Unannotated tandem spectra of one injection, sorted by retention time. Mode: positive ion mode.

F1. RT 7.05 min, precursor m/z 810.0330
184.073 100
604.548 5
125.000 5

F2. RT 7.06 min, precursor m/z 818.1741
759.556 100
184.075 65
758.511 49
800.616 20
675.972 19
185.085 17
529.343 12
528.346 8

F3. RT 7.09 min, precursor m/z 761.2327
184.074 100
185.076 11
742.641 8
759.623 6

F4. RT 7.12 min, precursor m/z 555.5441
537.530 100
265.273 39
266.276 34
519.517 23
264.271 17
555.539 16
267.277 10
283.286 10
285.287 7
535.539 7

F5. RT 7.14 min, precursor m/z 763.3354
184.074 100
185.077 10
125.001 6

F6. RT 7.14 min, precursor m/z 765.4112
184.074 100
580.543 56
185.078 26
186.078 14
763.164 12
579.534 11
763.603 4

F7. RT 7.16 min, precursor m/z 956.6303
762.600 100
956.630 24
184.073 12

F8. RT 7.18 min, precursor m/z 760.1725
184.074 100
125.002 4

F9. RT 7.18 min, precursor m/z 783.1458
184.074 100
723.552 65
723.533 22
599.556 13

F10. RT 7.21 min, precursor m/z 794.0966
788.619 100
184.073 99
653.554 14
524.361 12
125.001 12
788.654 8
186.079 7
166.065 6
794.106 6
184.968 6

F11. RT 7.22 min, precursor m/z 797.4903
184.072 100
185.077 10
125.002 4

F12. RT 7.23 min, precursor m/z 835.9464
184.074 100
776.583 78
652.584 48
652.533 16
651.593 12
776.522 10
650.585 7
185.078 7
125.001 6
775.587 5

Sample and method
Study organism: Homo sapiens/Rattus norvegicus
Method: QTOF positive mode
Study: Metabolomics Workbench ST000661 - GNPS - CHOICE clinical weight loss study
